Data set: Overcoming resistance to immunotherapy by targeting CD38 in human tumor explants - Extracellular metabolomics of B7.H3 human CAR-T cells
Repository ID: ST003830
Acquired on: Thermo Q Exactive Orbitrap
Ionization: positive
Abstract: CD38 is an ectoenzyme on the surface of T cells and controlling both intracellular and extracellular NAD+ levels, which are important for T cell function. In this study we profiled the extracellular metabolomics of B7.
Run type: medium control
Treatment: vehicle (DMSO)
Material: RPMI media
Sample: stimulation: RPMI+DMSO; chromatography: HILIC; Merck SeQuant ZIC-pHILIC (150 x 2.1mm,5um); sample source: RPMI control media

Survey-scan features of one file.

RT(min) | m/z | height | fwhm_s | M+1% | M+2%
2.99 | 134.081 | 2.2e7 | 16 | 6 | -
2.99 | 124.053 | 4.8e6 | 6 | 7 | -
3.01 | 243.098 | 9.5e7 | 15 | 11 | 1
3.01 | 123.052 | 5.6e6 | 5 | - | -
3.01 | 120.066 | 4.4e6 | 5 | - | -
3.03 | 79.021 | 3.9e7 | 7 | 2 | 5
3.03 | 90.055 | 3.5e6 | 7 | - | -
3.05 | 123.055 | 6.9e8 | 12 | 7 | -
3.05 | 124.053 | 5.2e6 | 6 | 6 | -
3.07 | 425.138 | 8.4e6 | 18 | 21 | 3
3.07 | 190.050 | 5.0e6 | 17 | 11 | -
3.09 | 167.093 | 4.8e7 | 13 | 8 | -
3.09 | 246.170 | 1.3e7 | 23 | 14 | -
3.09 | 90.055 | 5.7e6 | 9 | - | -
3.15 | 263.096 | 6.5e6 | 18 | 14 | -
3.17 | 355.064 | 1.2e8 | 15 | 21 | 4
3.17 | 136.087 | 4.2e6 | 16 | 8 | -
3.19 | 120.066 | 2.1e7 | 15 | 4 | -
3.19 | 140.082 | 3.8e6 | 24 | - | -
3.21 | 192.087 | 2.7e7 | 13 | 8 | -
3.23 | 144.982 | 6.8e6 | 16 | 4 | 42
3.24 | 184.108 | 5.8e6 | 14 | 10 | -
3.30 | 187.072 | 4.6e6 | 14 | 9 | 23
3.40 | 204.123 | 5.1e6 | 24 | 10 | -
3.52 | 185.092 | 1.2e8 | 17 | 9 | -
3.52 | 167.082 | 9.3e6 | 19 | 9 | -
3.52 | 207.074 | 4.4e6 | 13 | 9 | -
3.55 | 169.061 | 5.0e6 | 14 | 10 | -
3.59 | 127.087 | 3.6e7 | 17 | 6 | -
3.59 | 202.071 | 4.5e6 | 14 | 8 | 12
3.63 | 113.071 | 8.1e7 | 12 | 6 | -
3.63 | 95.061 | 8.9e6 | 7 | 6 | -
3.63 | 200.056 | 7.7e6 | 12 | 8 | -
3.67 | 199.080 | 4.8e6 | 14 | 6 | -
3.69 | 114.075 | 3.6e6 | 7 | - | -
3.71 | 170.081 | 6.1e8 | 16 | 9 | -
3.71 | 152.071 | 8.9e7 | 15 | 9 | -
3.71 | 232.155 | 3.5e7 | 21 | 12 | 1
3.71 | 134.060 | 1.3e7 | 9 | 11 | -
3.71 | 124.076 | 4.1e6 | 16 | 8 | -
3.71 | 274.055 | 3.8e6 | 16 | 8 | -
3.73 | 347.141 | 9.4e6 | 12 | 19 | 2
3.75 | 170.075 | 4.2e6 | 12 | - | -
3.75 | 111.055 | 3.7e6 | 17 | - | -
3.77 | 196.078 | 4.1e6 | 19 | - | -
3.79 | 143.082 | 1.1e7 | 15 | 7 | -
3.79 | 308.094 | 5.5e6 | 9 | 12 | -
3.82 | 112.087 | 7.1e6 | 5 | 4 | -
3.82 | 73.076 | 4.1e6 | 5 | - | -
3.82 | 137.082 | 3.8e6 | 5 | - | -
3.88 | 234.134 | 6.7e6 | 35 | - | -
3.92 | 150.076 | 7.5e6 | 32 | 6 | -
4.02 | 335.106 | 1.7e8 | 28 | 18 | 4
4.02 | 104.071 | 4.5e6 | 23 | - | -
4.04 | 215.103 | 6.7e6 | 37 | - | -
4.04 | 83.061 | 4.9e6 | 22 | - | -
4.09 | 172.061 | 1.8e7 | 20 | 8 | -
4.09 | 251.078 | 5.7e6 | 14 | 11 | -
4.11 | 279.059 | 9.6e6 | 25 | - | -
4.11 | 137.046 | 7.2e6 | 14 | 6 | -
4.13 | 257.077 | 9.5e7 | 28 | 10 | 1
4.13 | 232.082 | 1.9e7 | 14 | 11 | 1
4.13 | 402.127 | 5.7e6 | 28 | 17 | 10
4.13 | 74.060 | 5.6e6 | 15 | 4 | -
4.13 | 213.087 | 4.3e6 | 40 | - | -
4.15 | 157.097 | 1.9e7 | 22 | 9 | -
4.19 | 180.087 | 1.1e8 | 30 | 7 | 1
4.19 | 112.051 | 3.8e6 | 18 | 6 | -
4.27 | 125.071 | 7.4e6 | 7 | - | -
4.33 | 126.066 | 3.9e6 | 21 | 7 | -
4.34 | 143.082 | 9.3e7 | 17 | 7 | -
4.34 | 125.071 | 9.9e6 | 5 | 7 | 3
4.40 | 114.066 | 4.5e7 | 3 | - | -
4.40 | 290.124 | 3.5e7 | 17 | 13 | -
4.40 | 112.039 | 6.4e6 | 8 | 6 | 32
4.40 | 242.100 | 3.5e6 | 14 | 8 | -
4.42 | 220.118 | 6.4e7 | 17 | 10 | 1
4.42 | 375.099 | 2.1e7 | 60 | 18 | 2
4.42 | 328.139 | 1.5e7 | 44 | 18 | 3
4.42 | 410.121 | 5.4e6 | 13 | 23 | 10
4.42 | 705.226 | 4.2e6 | 15 | 40 | 14
4.44 | 310.130 | 1.1e7 | 52 | 13 | 3
4.46 | 180.077 | 3.6e6 | 7 | - | -
4.50 | 466.176 | 3.1e7 | 22 | 22 | 4
4.50 | 115.087 | 3.6e6 | 11 | - | -
4.52 | 358.155 | 3.9e6 | 20 | 18 | -
4.56 | 218.139 | 3.3e7 | 21 | 10 | -
4.56 | 114.062 | 5.1e6 | 6 | - | -
4.56 | 422.186 | 3.9e6 | 21 | 25 | -
4.57 | 138.066 | 6.0e6 | 41 | 8 | -
4.59 | 115.063 | 1.2e7 | 16 | 6 | -
4.61 | 136.048 | 4.3e6 | 16 | - | -
4.63 | 114.066 | 1.1e9 | 17 | 5 | -
4.63 | 227.125 | 7.6e7 | 13 | 9 | -
4.63 | 117.085 | 3.4e7 | 15 | 5 | -
4.65 | 230.144 | 4.3e6 | 11 | - | -
4.65 | 311.146 | 3.9e6 | 15 | - | -
4.69 | 129.105 | 5.7e6 | 5 | - | -
4.73 | 198.088 | 1.3e8 | 45 | 9 | -
4.73 | 289.056 | 1.2e7 | 23 | 13 | -
4.73 | 180.077 | 5.1e6 | 36 | - | -
4.78 | 118.065 | 1.5e7 | 6 | - | -
4.82 | 245.096 | 1.6e7 | 20 | 11 | -
4.82 | 227.085 | 3.7e6 | 20 | - | -
4.84 | 309.127 | 4.3e7 | 60 | - | -
4.84 | 355.112 | 1.5e7 | 54 | 21 | -
4.86 | 454.135 | 4.5e6 | 15 | 27 | -
4.88 | 229.155 | 5.6e6 | 21 | - | -
4.88 | 410.175 | 4.8e6 | 16 | - | -
4.88 | 107.049 | 4.6e6 | 16 | - | -
4.88 | 120.085 | 3.8e6 | 18 | 13 | -
4.90 | 166.087 | 9.8e8 | 17 | 10 | -
4.90 | 353.117 | 3.7e8 | 55 | 18 | 2
4.90 | 103.054 | 3.3e7 | 13 | - | -
4.90 | 131.049 | 6.9e6 | 16 | - | -
4.90 | 175.110 | 6.5e6 | 17 | - | -
4.92 | 120.081 | 8.2e8 | 16 | 0 | -
4.92 | 176.114 | 8.9e7 | 17 | - | -
4.92 | 121.084 | 7.1e7 | 16 | 3 | -
4.92 | 129.105 | 5.2e7 | 15 | - | -
4.92 | 118.065 | 2.4e7 | 10 | 8 | 12
4.92 | 160.043 | 1.2e7 | 26 | - | -
4.92 | 149.060 | 1.1e7 | 15 | 10 | -
4.92 | 144.081 | 1.0e7 | 17 | 12 | -
4.92 | 190.087 | 5.5e6 | 16 | - | -
4.92 | 128.101 | 4.2e6 | 15 | - | -
4.92 | 391.073 | 4.1e6 | 30 | - | -
4.92 | 167.084 | 3.5e6 | 17 | - | -
5.01 | 141.066 | 4.5e6 | 11 | - | -
5.07 | 137.046 | 3.4e7 | 5 | - | -
5.11 | 187.108 | 1.7e7 | 14 | 10 | -
5.11 | 171.077 | 7.3e6 | 26 | - | -
5.11 | 173.092 | 5.7e6 | 5 | - | -
5.13 | 294.155 | 1.2e8 | 28 | 13 | 2
5.13 | 276.144 | 5.0e7 | 29 | 13 | 2
5.13 | 231.098 | 2.1e7 | 16 | 9 | 2
5.13 | 255.098 | 3.6e6 | 37 | - | -
5.15 | 146.081 | 8.5e6 | 25 | 7 | -
5.15 | 86.060 | 7.5e6 | 17 | - | -
5.15 | 302.125 | 7.4e6 | 12 | 17 | -
5.15 | 104.071 | 4.4e6 | 22 | 6 | -
5.17 | 158.118 | 4.7e7 | 14 | 8 | 1
5.17 | 148.061 | 1.9e7 | 29 | 6 | -
5.17 | 140.107 | 7.0e6 | 14 | - | -
5.19 | 111.081 | 4.7e6 | 13 | - | -
5.21 | 141.066 | 9.8e6 | 12 | 7 | -
5.23 | 185.092 | 1.3e7 | 16 | 10 | -
5.23 | 291.119 | 4.3e6 | 16 | 15 | -
5.24 | 137.046 | 3.0e8 | 16 | 6 | -
5.24 | 112.051 | 1.9e7 | 6 | 4 | -
5.24 | 159.028 | 1.1e7 | 20 | - | -
5.24 | 138.043 | 4.3e6 | 15 | - | -
5.24 | 120.066 | 3.9e6 | 16 | - | -
5.26 | 202.071 | 1.2e7 | 15 | 12 | -
5.26 | 141.066 | 9.1e6 | 12 | 7 | -
5.30 | 173.092 | 1.1e8 | 16 | 8 | -
5.32 | 86.096 | 8.0e7 | 5 | 5 | -
5.32 | 155.082 | 5.6e6 | 16 | - | -
5.36 | 268.141 | 1.6e7 | 14 | 13 | 2
5.42 | 114.066 | 2.0e7 | 5 | - | -
5.46 | 132.102 | 1.1e9 | 9 | 7 | -
5.47 | 133.099 | 4.0e6 | 14 | - | -
5.49 | 86.097 | 2.7e8 | 10 | 6 | -
5.49 | 209.092 | 7.0e6 | 18 | 11 | -
5.49 | 92.110 | 5.3e6 | 10 | - | -
5.51 | 132.102 | 1.2e9 | 13 | 6 | -
5.51 | 139.119 | 3.2e7 | 19 | - | -
5.53 | 133.105 | 8.2e7 | 13 | 3 | -
5.55 | 86.097 | 2.5e8 | 10 | 6 | -
5.55 | 173.129 | 5.0e6 | 24 | 11 | -
5.55 | 132.109 | 3.7e6 | 13 | - | -
5.70 | 76.076 | 3.9e6 | 9 | - | -
5.74 | 204.123 | 7.4e7 | 15 | 10 | 1
5.74 | 335.106 | 5.2e6 | 17 | 22 | 6
5.80 | 133.105 | 4.4e7 | 7 | - | -
5.80 | 130.087 | 5.6e6 | 14 | 7 | -
5.86 | 119.090 | 1.2e7 | 6 | - | -
5.86 | 73.076 | 3.6e6 | 7 | - | -
5.95 | 132.102 | 1.1e9 | 22 | - | -
5.95 | 86.097 | 2.9e8 | 10 | 6 | -
5.95 | 92.110 | 6.0e6 | 24 | - | -
5.99 | 235.165 | 3.2e7 | 11 | 10 | 1
6.01 | 133.105 | 7.1e7 | 22 | - | -
6.01 | 132.107 | 7.7e6 | 21 | - | -
6.01 | 118.091 | 5.0e6 | 18 | - | -
6.01 | 132.106 | 4.6e6 | 17 | - | -
6.03 | 132.097 | 7.5e6 | 22 | - | -
6.03 | 132.109 | 3.9e6 | 17 | - | -
6.05 | 118.086 | 7.4e8 | 20 | 6 | -
6.05 | 133.032 | 8.0e6 | 5 | - | -
6.07 | 87.100 | 1.5e7 | 19 | 3 | -
6.16 | 146.060 | 7.3e6 | 6 | - | -
6.16 | 133.072 | 5.9e6 | 10 | 4 | -
6.16 | 138.049 | 5.7e6 | 5 | - | -
6.18 | 174.124 | 1.3e7 | 14 | 9 | -
6.18 | 155.054 | 1.1e7 | 11 | 3 | -
6.22 | 86.097 | 6.4e7 | 8 | 12 | -
6.28 | 188.071 | 2.0e8 | 18 | 12 | -
6.28 | 205.097 | 1.7e8 | 18 | 12 | 1
6.28 | 133.106 | 1.3e7 | 10 | - | -
